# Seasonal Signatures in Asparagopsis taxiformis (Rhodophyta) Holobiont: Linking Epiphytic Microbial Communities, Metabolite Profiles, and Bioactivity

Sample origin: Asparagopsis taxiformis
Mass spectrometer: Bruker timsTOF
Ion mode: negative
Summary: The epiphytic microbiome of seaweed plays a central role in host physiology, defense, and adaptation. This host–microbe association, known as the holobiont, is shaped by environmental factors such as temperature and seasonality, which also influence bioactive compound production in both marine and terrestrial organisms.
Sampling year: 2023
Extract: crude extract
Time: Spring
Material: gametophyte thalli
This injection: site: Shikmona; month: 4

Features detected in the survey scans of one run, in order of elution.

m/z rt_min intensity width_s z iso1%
298.8059 0.49 1.1e4 7 - -
204.9122 0.49 1.1e4 7 - -
536.8334 0.49 1.1e4 7 - -
418.7801 0.49 1.1e4 5 - -
256.8400 0.49 1.1e4 7 - -
222.8804 0.49 1.1e4 5 - -
304.8044 0.49 1.0e4 5 - -
346.7376 0.49 9.9e3 7 - -
196.8868 0.49 8.9e3 11 - -
132.9272 0.49 7.7e3 7 - -
134.9252 0.49 7.6e3 7 - -
323.0250 0.49 7.6e3 9 - -
325.0232 0.49 6.9e3 7 - -
348.7764 0.49 6.7e3 7 - -
304.9321 0.49 6.5e3 11 - -
296.8075 0.49 6.4e3 7 - -
310.8101 0.49 6.4e3 9 - -
138.0232 0.49 6.0e3 9 - -
401.7840 0.49 5.9e3 7 - -
344.7418 0.49 5.9e3 7 - -
142.9173 0.49 5.7e3 11 - -
227.9135 0.49 5.7e3 7 - -
302.9338 0.49 5.4e3 11 - -
176.8971 0.49 5.2e3 12 - -
340.7488 0.49 5.0e3 7 - -
200.8803 0.49 4.8e3 9 - -
365.0320 0.49 4.3e3 11 - -
172.8431 0.52 2.4e6 7 1 1
170.8450 0.52 1.3e6 7 1 1
218.8312 0.52 5.7e5 7 - -
216.8330 0.52 4.8e5 7 - -
220.8293 0.52 3.3e5 7 - -
214.8351 0.52 2.4e5 7 - -
128.8933 0.52 1.6e5 7 - -
126.8957 0.52 1.2e5 7 - -
264.8194 0.52 7.4e4 5 - -
262.8215 0.52 7.1e4 5 - -
126.9360 0.52 4.6e4 7 - -
130.8906 0.52 4.0e4 7 - -
242.8335 0.52 4.0e4 11 1 12
332.7282 0.52 3.6e4 13 - -
334.7261 0.52 3.4e4 13 - -
128.9330 0.52 3.3e4 7 - -
103.0038 0.52 2.6e4 9 - -
417.0869 0.52 2.1e4 13 1 24
346.7788 0.52 1.9e4 7 - -
240.8359 0.52 1.8e4 11 1 15
564.8579 0.52 1.3e4 5 - -
562.8597 0.52 1.3e4 5 - -
507.1938 0.52 1.2e4 11 1 21
112.9858 0.52 9.8e3 7 - -
436.9918 0.52 8.0e3 11 - -
128.0353 0.52 7.8e3 14 - -
130.0874 0.52 7.5e3 7 - -
324.7544 0.52 7.3e3 7 - -
458.8961 0.52 7.2e3 9 - -
499.0894 0.52 6.9e3 9 - -
788.9154 0.52 5.8e3 7 - -
786.9167 0.52 5.7e3 7 - -
190.8983 0.52 5.3e3 5 - -
520.9078 0.52 5.2e3 7 - -
192.8964 0.52 5.1e3 7 - -
286.7398 0.55 1.8e6 7 - -
284.7419 0.55 8.9e5 7 - -
288.7378 0.55 8.7e5 7 - -
266.8348 0.55 9.2e4 7 - -
264.8368 0.55 8.5e4 7 - -
244.9318 0.55 7.1e4 5 - -
335.0840 0.55 5.6e4 11 1 29
242.7901 0.55 5.4e4 7 - -
240.7922 0.55 4.4e4 5 - -
222.9288 0.55 3.5e4 13 1 17
220.9307 0.55 3.0e4 13 1 17
356.9874 0.55 2.3e4 9 1 20
134.9856 0.55 2.2e4 16 - -
354.9898 0.55 2.1e4 9 1 23
228.8331 0.55 1.7e4 11 - -
283.0289 0.55 1.7e4 13 - -
244.7872 0.55 1.4e4 7 - -
364.9407 0.55 1.3e4 11 1 36
362.9424 0.55 1.1e4 11 - -
176.9812 0.55 9.7e3 13 - -
136.9825 0.55 9.0e3 14 - -
226.8349 0.55 9.0e3 9 - -
477.0963 0.55 8.7e3 9 - -
438.9902 0.55 7.8e3 13 - -
206.9820 0.55 7.2e3 9 - -
258.8115 0.55 6.7e3 11 - -
173.0309 0.55 6.3e3 11 - -
415.0122 0.55 6.3e3 11 - -
200.8233 0.55 5.7e3 11 - -
118.9117 0.55 5.6e3 13 - -
342.8346 0.55 5.6e3 9 - -
120.9097 0.55 5.4e3 13 - -
170.9786 0.55 4.9e3 11 - -
299.0064 0.55 4.5e3 7 - -
256.8137 0.55 4.4e3 9 - -
201.0257 0.58 4.2e5 14 1 17
343.0377 0.58 4.5e4 11 1 36
312.8231 0.58 2.4e4 9 - -
238.9065 0.58 1.2e4 9 - -
236.9084 0.58 1.1e4 9 - -
322.9298 0.58 7.5e3 7 - -
180.9181 0.58 5.6e3 7 - -
320.9315 0.58 5.2e3 9 - -
299.0986 0.58 4.4e3 15 - -
178.9202 0.58 4.3e3 7 - -
217.0033 0.61 1.3e5 17 1 8
159.0151 0.61 2.9e4 11 1 15
157.0358 0.61 2.3e4 12 1 18
359.0149 0.61 2.1e4 11 1 23
187.0099 0.61 1.7e4 11 - -
301.0270 0.61 1.6e4 11 1 29
143.0202 0.61 9.3e3 11 - -
317.0046 0.61 9.1e3 9 - -
329.0217 0.61 4.7e3 11 - -
174.9926 0.65 2.2e4 14 - -
202.9876 0.65 6.0e3 12 - -
178.8443 0.65 5.4e3 7 - -
180.8419 0.65 5.0e3 7 - -
173.0134 0.65 4.3e3 17 - -
228.8135 0.68 1.9e4 7 - -
230.8113 0.68 1.9e4 7 - -
380.7143 0.71 3.2e5 18 - -
392.6608 0.73 5.4e3 11 - -
126.9050 0.76 6.3e5 43 - -
200.8380 0.76 2.1e4 15 - -
198.8401 0.76 1.1e4 15 - -
202.8361 0.76 1.0e4 15 - -
390.6630 0.76 5.5e3 14 - -
271.8443 0.81 5.1e3 22 - -
109.9332 0.86 8.7e3 30 - -
168.9465 0.89 4.2e5 29 1 5
276.7996 0.89 1.0e5 36 - -
438.6498 0.89 4.5e4 24 - -
111.9302 0.89 6.1e3 30 - -
436.6491 0.89 6.0e3 22 - -
337.7402 0.89 5.2e3 23 - -
140.9516 0.89 5.0e3 29 - -
440.6451 0.91 1.6e4 24 - -
444.6434 0.98 6.9e3 27 - -
212.8961 1.07 4.0e4 52 - -
188.9055 1.09 1.2e4 44 - -
216.8912 1.13 1.3e4 53 - -
214.8939 1.14 5.4e4 53 - -
226.8307 1.14 1.4e4 51 - -
170.8855 1.16 4.9e3 74 - -
128.8933 1.39 9.3e3 77 - -
172.8431 1.65 1.7e4 151 - -
228.8134 1.65 5.6e3 69 - -
256.8457 1.70 2.3e4 53 - -
174.8411 1.78 8.7e3 150 - -
258.8437 1.79 4.3e4 52 1 6
170.8451 1.79 9.9e3 146 - -
252.7518 1.85 1.2e4 62 - -
162.8410 1.91 5.6e3 49 - -
328.7234 1.93 1.3e4 47 - -
250.7538 1.93 1.3e4 62 - -
326.7254 1.93 1.0e4 48 - -
124.9381 1.93 9.1e3 33 - -
248.7558 1.93 4.8e3 53 - -
158.9177 1.94 1.5e5 35 1 4
162.9119 1.94 4.8e4 36 1 5
146.9492 1.94 2.3e4 49 1 6
122.9410 1.94 1.4e4 36 - -
330.7209 1.94 6.3e3 44 - -
176.9284 1.94 4.7e3 34 - -
178.9255 1.96 4.7e3 33 - -
160.8431 2.00 1.1e4 52 - -
304.7868 2.01 9.1e3 43 - -
158.8452 2.03 6.0e3 46 - -
302.7891 2.05 1.2e4 43 - -
300.7912 2.05 5.7e3 36 - -
206.8622 2.65 8.2e3 40 - -
204.8649 2.70 1.7e4 38 - -
202.8672 2.70 1.1e4 35 - -
248.8148 3.70 1.5e4 38 - -
250.8126 3.72 1.0e4 38 - -
230.8710 3.72 4.7e3 24 - -
246.8170 3.76 7.1e3 38 - -
198.8701 3.87 8.1e3 21 - -
192.8789 3.89 5.3e4 21 - -
138.9361 3.89 8.6e3 25 - -
140.9331 3.89 6.1e3 23 - -
194.8759 3.91 7.2e4 20 1 4
274.8209 4.12 1.1e4 17 - -
276.8186 4.16 6.2e3 16 - -
272.8230 4.16 5.4e3 18 - -
180.8271 4.20 9.5e3 232 - -
372.8230 4.24 6.8e3 16 - -
114.8955 4.31 4.1e4 16 - -
238.8258 4.33 1.6e5 14 1 3
236.8283 4.33 7.8e4 14 1 4
116.8933 4.33 5.5e4 15 - -
242.8204 4.33 2.9e4 14 - -
118.8905 4.33 1.4e4 16 - -
184.8230 4.50 9.2e3 232 - -
182.8250 4.56 1.7e4 230 - -
282.7762 4.64 2.2e5 12 1 4
280.7784 4.64 8.2e4 12 1 4
